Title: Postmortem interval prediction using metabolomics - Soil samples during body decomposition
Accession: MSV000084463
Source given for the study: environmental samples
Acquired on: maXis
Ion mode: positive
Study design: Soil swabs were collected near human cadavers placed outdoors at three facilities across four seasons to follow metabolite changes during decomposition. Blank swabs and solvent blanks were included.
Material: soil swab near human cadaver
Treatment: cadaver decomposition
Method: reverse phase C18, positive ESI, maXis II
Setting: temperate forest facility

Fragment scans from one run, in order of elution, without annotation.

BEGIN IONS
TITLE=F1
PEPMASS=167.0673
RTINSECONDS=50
162.000 46
149.073 31
143.990 91
121.097 88
119.005 68
108.049 63
105.034 100
END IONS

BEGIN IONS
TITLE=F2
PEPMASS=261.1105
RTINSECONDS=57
249.095 66
244.078 74
208.996 100
153.171 86
131.086 91
END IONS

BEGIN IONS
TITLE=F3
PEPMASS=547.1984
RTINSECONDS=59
399.072 3
365.129 6
339.116 5
338.108 20
338.058 6
337.100 100
337.048 12
233.764 3
233.076 15
233.018 5
END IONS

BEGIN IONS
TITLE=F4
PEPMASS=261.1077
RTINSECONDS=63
261.105 100
183.088 6
END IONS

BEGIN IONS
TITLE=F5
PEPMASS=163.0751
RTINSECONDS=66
163.073 100
127.074 11
105.034 13
95.090 12
END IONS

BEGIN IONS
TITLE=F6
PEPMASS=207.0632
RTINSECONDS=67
171.107 86
143.994 100
133.119 25
133.100 32
105.051 23
END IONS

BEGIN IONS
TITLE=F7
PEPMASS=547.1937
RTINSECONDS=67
521.854 3
399.041 4
365.134 8
365.105 4
339.103 5
338.105 30
337.102 100
234.076 4
233.082 12
233.055 4
END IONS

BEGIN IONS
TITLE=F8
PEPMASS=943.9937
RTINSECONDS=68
943.999 100
664.177 16
566.977 16
501.073 11
498.184 10
413.960 11
368.400 11
287.287 13
238.080 13
225.101 11
END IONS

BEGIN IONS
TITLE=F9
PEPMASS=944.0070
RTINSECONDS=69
902.017 59
810.913 49
665.073 78
634.302 85
569.216 51
565.971 100
463.070 50
373.062 79
368.426 79
309.074 63
END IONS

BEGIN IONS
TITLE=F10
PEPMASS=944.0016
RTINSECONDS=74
943.998 100
912.803 9
901.914 12
825.972 12
748.883 10
664.080 12
663.407 16
555.992 14
480.485 13
175.042 17
END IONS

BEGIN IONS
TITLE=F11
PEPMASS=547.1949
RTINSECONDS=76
408.028 5
339.020 6
338.100 27
338.001 5
337.215 4
337.104 100
233.074 17
232.069 8
205.026 4
149.049 7
END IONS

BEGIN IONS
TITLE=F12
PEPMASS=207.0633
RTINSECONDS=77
105.033 100
END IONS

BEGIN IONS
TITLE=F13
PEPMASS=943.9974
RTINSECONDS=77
943.986 100
939.921 7
664.319 7
644.078 8
575.937 6
498.913 10
402.856 7
353.054 11
337.106 7
276.011 10
END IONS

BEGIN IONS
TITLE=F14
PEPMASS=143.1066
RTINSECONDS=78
143.104 100
126.105 6
126.078 7
125.097 55
125.061 8
116.080 6
107.084 24
98.105 5
97.102 2
85.065 7
END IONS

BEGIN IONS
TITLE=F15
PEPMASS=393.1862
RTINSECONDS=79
370.183 8
337.085 9
283.116 7
253.058 8
253.010 8
243.110 10
234.092 6
233.076 100
183.107 9
183.083 13
END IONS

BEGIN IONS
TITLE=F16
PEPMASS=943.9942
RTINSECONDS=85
943.994 100
789.991 8
565.979 9
509.889 9
453.035 9
424.478 12
393.863 10
385.026 13
353.104 7
250.915 12
END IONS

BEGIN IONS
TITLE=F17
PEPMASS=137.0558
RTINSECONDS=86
137.058 100
118.057 15
END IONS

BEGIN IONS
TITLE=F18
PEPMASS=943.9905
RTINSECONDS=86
944.002 100
941.498 10
746.414 12
727.157 7
619.071 7
474.936 6
418.871 8
338.106 8
287.016 7
160.987 7
END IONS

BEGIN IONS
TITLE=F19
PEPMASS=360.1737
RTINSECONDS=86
344.127 14
343.150 10
249.012 11
247.234 13
235.080 13
199.046 17
197.057 11
164.080 39
163.068 100
105.032 22
END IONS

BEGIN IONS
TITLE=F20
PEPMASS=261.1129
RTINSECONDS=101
261.111 100
245.132 4
244.083 3
237.065 4
227.143 4
201.030 5
91.050 3
END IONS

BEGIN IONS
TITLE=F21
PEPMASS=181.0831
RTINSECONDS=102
181.083 100
165.088 6
159.977 13
145.930 10
75.073 14
END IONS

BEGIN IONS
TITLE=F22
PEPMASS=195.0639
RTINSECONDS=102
195.061 100
133.091 8
END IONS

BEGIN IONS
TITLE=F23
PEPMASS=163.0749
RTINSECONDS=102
139.980 44
126.097 81
105.035 100
105.008 81
END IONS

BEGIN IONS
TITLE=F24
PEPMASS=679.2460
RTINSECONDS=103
367.141 5
366.138 18
365.134 100
365.053 3
339.104 2
338.115 10
338.050 2
337.103 47
END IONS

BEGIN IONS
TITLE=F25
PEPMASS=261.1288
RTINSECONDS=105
261.129 100
259.092 2
257.066 2
242.095 3
END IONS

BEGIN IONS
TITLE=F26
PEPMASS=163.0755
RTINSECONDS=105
163.072 100
106.338 4
106.036 12
105.033 22
END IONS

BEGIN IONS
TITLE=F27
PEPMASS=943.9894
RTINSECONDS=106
943.997 100
933.378 9
733.903 8
632.935 10
545.925 8
523.954 11
520.454 10
424.472 12
401.914 13
291.116 8
END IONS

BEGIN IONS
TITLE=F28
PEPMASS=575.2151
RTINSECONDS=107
367.141 13
366.126 14
365.133 100
365.019 7
338.100 14
337.099 71
262.097 11
261.107 36
233.070 8
233.052 7
END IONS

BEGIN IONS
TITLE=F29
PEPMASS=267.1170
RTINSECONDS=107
267.118 100
265.088 24
231.142 5
217.061 17
END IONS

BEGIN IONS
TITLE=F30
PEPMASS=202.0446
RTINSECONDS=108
202.049 100
177.067 4
165.070 22
163.116 22
155.103 19
147.085 15
137.096 12
134.038 15
131.113 17
95.050 15
END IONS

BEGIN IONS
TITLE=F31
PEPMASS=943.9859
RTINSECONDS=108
943.991 100
696.955 15
691.238 11
680.988 12
521.141 10
490.041 12
395.054 13
324.972 16
319.922 16
308.935 13
END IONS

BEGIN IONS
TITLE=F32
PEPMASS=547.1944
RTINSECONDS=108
510.128 2
408.049 3
365.135 7
338.111 20
338.057 3
337.104 100
337.058 15
299.044 3
233.082 7
233.055 5
END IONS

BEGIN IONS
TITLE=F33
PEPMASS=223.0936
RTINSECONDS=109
223.090 100
216.949 5
207.143 4
205.077 11
201.023 6
200.981 8
192.102 2
165.126 6
163.069 4
END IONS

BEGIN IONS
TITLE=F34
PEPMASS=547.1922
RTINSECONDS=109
512.087 3
420.078 3
365.125 3
339.098 3
338.963 3
338.106 13
337.101 100
337.056 14
233.075 11
233.037 3
END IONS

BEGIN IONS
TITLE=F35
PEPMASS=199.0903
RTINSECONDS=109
199.094 100
183.097 22
183.077 14
150.949 12
112.069 16
111.037 16
END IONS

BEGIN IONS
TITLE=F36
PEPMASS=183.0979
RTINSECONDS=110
183.101 100
175.001 4
166.053 5
165.092 15
159.971 8
147.080 4
127.089 3
125.065 10
123.081 3
101.057 4
END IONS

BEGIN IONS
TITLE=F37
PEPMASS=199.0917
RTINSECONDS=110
199.095 100
183.132 8
183.102 31
182.049 7
181.081 12
163.019 12
141.061 8
129.047 11
128.115 8
95.049 12
END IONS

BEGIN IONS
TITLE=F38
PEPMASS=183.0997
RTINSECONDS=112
183.099 100
166.098 5
165.086 14
159.971 14
137.102 6
125.064 7
125.034 5
99.076 5
97.069 5
93.075 6
END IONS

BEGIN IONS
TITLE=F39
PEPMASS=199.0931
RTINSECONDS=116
199.094 100
184.104 7
183.105 29
182.085 8
181.080 22
165.056 10
121.062 5
119.081 5
END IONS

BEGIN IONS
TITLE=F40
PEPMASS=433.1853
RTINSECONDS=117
431.108 8
365.131 6
329.099 8
235.084 8
234.078 13
233.076 100
227.054 8
223.091 20
204.089 7
118.066 10
END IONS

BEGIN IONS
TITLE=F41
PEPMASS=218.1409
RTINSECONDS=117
201.103 33
201.075 17
199.014 9
197.015 11
183.100 100
183.054 10
181.124 9
178.999 9
165.076 16
105.032 33
END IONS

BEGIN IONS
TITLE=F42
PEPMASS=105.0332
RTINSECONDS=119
105.065 13
105.033 100
105.007 12
END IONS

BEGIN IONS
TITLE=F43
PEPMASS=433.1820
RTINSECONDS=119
413.254 12
365.136 7
334.101 7
234.083 26
233.074 100
232.997 7
223.088 15
221.075 7
221.056 8
185.096 7
END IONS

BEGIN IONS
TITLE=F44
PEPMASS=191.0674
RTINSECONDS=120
191.067 100
174.923 9
173.104 7
162.947 6
137.100 9
121.101 5
110.063 6
109.050 4
100.982 12
END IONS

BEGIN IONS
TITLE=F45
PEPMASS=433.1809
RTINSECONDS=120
317.208 20
291.095 11
241.080 18
235.086 11
233.080 100
233.039 29
233.017 11
223.088 25
118.090 11
99.069 10
END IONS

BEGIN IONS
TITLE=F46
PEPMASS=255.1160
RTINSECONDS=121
237.109 87
232.993 67
215.038 76
190.019 75
183.089 65
167.146 76
123.073 78
121.108 76
111.083 68
103.076 100
END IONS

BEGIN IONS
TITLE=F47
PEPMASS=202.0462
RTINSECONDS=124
185.117 30
183.125 30
167.071 100
167.042 40
165.049 33
139.071 26
139.044 34
125.053 32
101.054 31
95.079 30
END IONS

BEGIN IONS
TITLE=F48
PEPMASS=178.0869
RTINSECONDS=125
178.088 100
161.090 8
161.059 15
161.042 22
161.023 9
160.069 28
150.021 20
141.950 13
119.054 20
END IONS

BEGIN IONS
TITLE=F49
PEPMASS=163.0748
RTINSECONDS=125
163.074 100
105.030 19
END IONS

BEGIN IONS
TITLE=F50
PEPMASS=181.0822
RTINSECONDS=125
181.085 100
173.028 7
163.087 7
163.052 11
162.065 11
159.969 7
155.137 10
151.080 6
131.960 7
107.073 8
END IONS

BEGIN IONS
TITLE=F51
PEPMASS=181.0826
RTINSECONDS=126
181.082 100
165.088 16
149.028 6
147.083 6
127.067 15
120.093 9
108.008 9
99.080 8
98.971 10
END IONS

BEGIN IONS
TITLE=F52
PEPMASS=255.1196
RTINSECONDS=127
255.121 100
243.085 9
240.002 7
219.209 15
209.112 15
196.999 6
164.070 6
131.969 11
125.063 7
121.073 8
END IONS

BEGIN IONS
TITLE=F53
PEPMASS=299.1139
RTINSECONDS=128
283.164 100
265.114 35
263.090 38
247.099 38
223.060 34
170.044 41
169.120 34
161.062 43
137.132 44
105.025 34
END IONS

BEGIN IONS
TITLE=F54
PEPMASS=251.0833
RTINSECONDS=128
251.080 100
234.069 21
224.095 19
215.016 30
197.088 26
195.053 20
159.114 19
157.083 20
156.056 20
127.109 20
END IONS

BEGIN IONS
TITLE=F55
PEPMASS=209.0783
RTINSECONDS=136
209.077 100
195.060 12
194.060 5
178.042 7
174.108 4
169.118 9
149.060 20
135.076 7
107.083 8
99.045 4
END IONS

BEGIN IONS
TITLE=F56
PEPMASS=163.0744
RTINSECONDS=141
163.071 100
108.085 3
105.098 2
105.029 25
97.994 8
END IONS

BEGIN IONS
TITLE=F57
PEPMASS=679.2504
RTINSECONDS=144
499.355 3
423.095 3
367.131 8
366.139 21
365.137 100
363.136 2
363.107 2
338.105 11
337.101 48
305.081 2
END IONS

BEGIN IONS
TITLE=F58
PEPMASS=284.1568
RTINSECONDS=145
265.143 100
201.118 20
191.103 20
183.078 21
179.073 24
177.075 20
167.105 20
164.152 23
163.050 23
125.062 31
END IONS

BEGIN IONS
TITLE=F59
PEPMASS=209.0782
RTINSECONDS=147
209.078 100
191.109 8
163.110 7
152.122 7
149.048 10
105.035 7
99.043 8
END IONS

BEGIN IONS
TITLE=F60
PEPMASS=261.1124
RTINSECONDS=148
255.104 53
248.041 51
243.123 100
230.128 54
206.124 51
201.051 56
187.090 82
177.094 51
171.087 72
99.043 60
END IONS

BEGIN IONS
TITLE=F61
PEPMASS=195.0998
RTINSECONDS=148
195.098 100
188.978 16
179.099 10
179.009 26
149.088 12
109.067 20
97.992 24
END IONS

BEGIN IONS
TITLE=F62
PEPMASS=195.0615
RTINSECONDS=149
177.095 93
160.089 23
159.133 17
149.062 75
136.080 100
99.040 76
END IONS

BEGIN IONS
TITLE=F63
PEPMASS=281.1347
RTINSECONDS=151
281.137 100
265.249 6
265.141 12
263.244 4
227.122 4
201.092 4
197.077 4
175.120 5
167.118 4
99.039 3
END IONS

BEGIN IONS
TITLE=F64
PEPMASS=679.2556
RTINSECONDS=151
367.171 4
367.129 5
366.140 29
365.137 100
365.054 4
343.102 5
339.114 3
338.109 11
337.156 4
337.105 61
END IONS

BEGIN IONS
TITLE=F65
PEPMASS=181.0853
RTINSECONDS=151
181.083 100
165.099 23
159.970 12
159.948 12
153.093 14
142.012 11
129.953 13
107.087 18
END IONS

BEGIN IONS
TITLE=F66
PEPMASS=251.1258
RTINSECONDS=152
251.126 100
234.134 4
234.100 3
233.104 5
232.090 4
219.089 3
215.121 3
195.013 4
135.111 4
91.061 3
END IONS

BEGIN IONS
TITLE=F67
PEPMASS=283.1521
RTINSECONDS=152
283.152 100
281.140 8
265.140 13
265.104 9
254.132 4
247.240 5
205.109 6
141.082 5
97.092 4
95.041 4
END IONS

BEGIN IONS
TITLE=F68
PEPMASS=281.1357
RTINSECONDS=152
281.136 100
279.122 10
265.142 37
265.113 11
263.227 8
255.060 7
247.126 7
245.229 12
125.097 9
99.042 9
END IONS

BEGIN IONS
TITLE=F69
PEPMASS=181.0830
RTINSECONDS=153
181.083 100
165.090 12
163.079 9
159.968 18
137.064 9
123.046 11
121.034 8
113.969 10
105.061 13
105.035 11
END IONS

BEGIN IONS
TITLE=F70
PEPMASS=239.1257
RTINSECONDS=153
233.076 48
231.834 52
231.097 82
223.133 50
223.104 88
203.106 48
179.068 55
163.110 46
163.073 93
105.026 100
END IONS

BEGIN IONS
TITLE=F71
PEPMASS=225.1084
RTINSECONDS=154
225.109 100
209.144 9
207.130 9
207.094 9
182.119 9
180.146 14
179.029 9
159.964 10
107.054 10
95.088 14
END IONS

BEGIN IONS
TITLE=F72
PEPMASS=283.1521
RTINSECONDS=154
283.150 100
281.139 22
281.115 5
266.142 6
265.239 9
265.138 17
247.100 5
219.140 7
115.066 5
113.091 5
END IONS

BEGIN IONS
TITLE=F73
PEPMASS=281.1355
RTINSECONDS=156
281.138 100
279.129 7
267.018 7
265.143 16
207.090 9
199.168 7
165.123 8
155.111 8
139.114 7
105.034 13
END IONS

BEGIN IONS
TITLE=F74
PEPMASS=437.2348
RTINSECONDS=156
437.229 100
321.102 13
265.149 24
261.095 20
252.145 13
237.118 16
227.114 13
211.113 15
197.074 13
181.056 13
END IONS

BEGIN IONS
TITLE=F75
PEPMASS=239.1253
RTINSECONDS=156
239.124 100
223.131 29
181.085 16
179.083 15
177.098 14
163.079 38
127.075 15
125.024 15
105.028 18
99.044 30
END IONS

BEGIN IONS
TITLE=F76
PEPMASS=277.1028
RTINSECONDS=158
277.100 100
249.065 33
249.027 23
245.072 21
241.136 38
233.134 24
185.066 21
121.049 22
115.036 19
99.050 24
END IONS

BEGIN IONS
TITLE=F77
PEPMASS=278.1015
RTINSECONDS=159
278.100 100
276.034 19
263.067 26
237.105 21
206.078 23
181.112 24
164.095 21
163.074 29
141.092 28
99.039 23
END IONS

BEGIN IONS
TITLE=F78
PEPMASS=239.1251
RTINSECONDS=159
239.123 100
237.103 22
223.110 20
221.098 29
195.118 21
165.095 19
163.069 86
137.126 22
121.094 19
99.046 19
END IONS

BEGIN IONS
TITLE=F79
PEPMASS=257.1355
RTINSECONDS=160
257.136 100
255.139 6
241.140 7
220.102 6
178.124 7
173.083 6
157.101 7
99.047 5
95.050 9
86.059 7
END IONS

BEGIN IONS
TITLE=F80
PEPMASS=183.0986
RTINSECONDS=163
183.098 100
165.093 19
165.075 7
160.970 6
159.948 7
146.016 6
119.063 9
99.949 10
99.036 7
97.967 7
END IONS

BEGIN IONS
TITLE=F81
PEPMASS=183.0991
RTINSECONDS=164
183.102 100
169.095 15
167.107 8
166.096 20
165.063 42
159.971 32
155.094 10
125.063 12
93.070 16
END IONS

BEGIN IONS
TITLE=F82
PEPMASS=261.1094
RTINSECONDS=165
261.106 100
243.133 10
225.144 5
221.108 6
196.207 5
187.048 5
183.101 5
178.090 5
173.055 5
95.088 8
END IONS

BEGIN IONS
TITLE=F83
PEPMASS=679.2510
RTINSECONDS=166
367.140 5
366.136 24
366.036 2
365.134 100
338.108 10
337.106 55
337.042 5
337.016 4
321.110 2
243.096 3
END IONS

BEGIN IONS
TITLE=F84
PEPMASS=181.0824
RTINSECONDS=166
181.083 100
167.034 10
165.095 14
163.111 4
161.976 8
153.056 6
148.050 7
138.030 5
135.085 9
113.967 8
END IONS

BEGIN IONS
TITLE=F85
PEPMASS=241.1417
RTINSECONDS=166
241.144 79
225.118 49
207.100 30
183.103 38
151.124 31
149.082 30
143.101 28
125.080 29
107.085 55
99.045 100
END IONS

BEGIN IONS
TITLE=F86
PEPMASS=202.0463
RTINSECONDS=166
183.033 80
169.080 75
158.959 57
157.125 97
139.112 82
137.035 34
134.969 100
83.051 89
END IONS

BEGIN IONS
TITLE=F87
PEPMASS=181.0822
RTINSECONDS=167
181.082 100
177.972 5
159.982 17
153.068 20
123.084 10
107.088 15
106.069 12
95.088 11
END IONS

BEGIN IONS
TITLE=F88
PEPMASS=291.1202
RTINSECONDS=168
291.116 100
289.216 16
288.197 13
275.144 15
273.116 13
253.114 11
197.010 10
189.087 9
171.114 12
171.094 10
END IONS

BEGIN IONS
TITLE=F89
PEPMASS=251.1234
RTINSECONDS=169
251.122 100
247.081 3
235.126 3
235.100 4
226.096 5
215.182 3
190.095 3
171.101 3
123.077 4
97.065 4
END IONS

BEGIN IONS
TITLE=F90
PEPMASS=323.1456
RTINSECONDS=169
323.143 100
321.173 11
321.133 25
321.102 9
306.127 8
305.137 18
301.111 8
233.064 9
201.022 12
186.978 12
END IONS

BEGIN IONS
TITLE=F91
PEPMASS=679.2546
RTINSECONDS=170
367.196 3
367.146 6
366.139 24
365.134 100
363.149 3
363.120 3
338.102 11
337.103 48
337.039 4
181.036 3
END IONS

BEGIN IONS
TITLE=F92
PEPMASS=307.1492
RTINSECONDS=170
307.151 100
289.128 8
287.115 12
285.066 8
267.066 11
229.105 8
221.058 10
182.090 8
105.028 15
95.084 8
END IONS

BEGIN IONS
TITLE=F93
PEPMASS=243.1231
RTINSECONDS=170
225.148 64
207.125 60
191.103 70
143.108 100
123.085 64
119.085 83
107.080 66
107.055 62
99.044 84
97.084 62
END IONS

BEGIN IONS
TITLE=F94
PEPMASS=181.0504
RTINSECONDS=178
181.050 100
175.987 12
163.077 8
145.108 8
138.093 15
131.963 12
121.107 23
END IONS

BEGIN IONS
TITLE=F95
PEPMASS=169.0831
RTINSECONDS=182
169.084 100
163.007 12
151.109 11
END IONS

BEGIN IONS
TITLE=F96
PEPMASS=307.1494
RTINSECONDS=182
307.149 100
305.135 8
291.195 3
289.135 4
265.217 3
223.085 3
218.103 4
205.011 3
163.072 4
151.046 3
END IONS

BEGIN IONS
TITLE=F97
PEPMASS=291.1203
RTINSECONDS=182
291.120 100
273.086 3
272.126 4
271.106 4
255.165 3
247.169 3
193.068 3
154.063 4
145.104 3
141.055 3
END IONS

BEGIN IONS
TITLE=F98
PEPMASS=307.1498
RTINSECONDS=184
307.150 100
305.144 19
291.172 4
290.152 3
289.268 3
273.160 3
245.061 3
225.148 3
209.130 4
151.076 3
END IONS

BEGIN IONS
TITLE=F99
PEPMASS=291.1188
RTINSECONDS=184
291.119 100
289.221 7
286.094 6
263.065 10
258.071 7
257.135 10
251.085 7
245.074 8
215.147 7
84.039 10
END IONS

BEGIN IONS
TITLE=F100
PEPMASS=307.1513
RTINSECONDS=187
307.151 100
305.133 5
305.088 3
263.145 3
179.051 2
168.104 2
167.112 2
165.127 2
163.105 2
109.066 2
END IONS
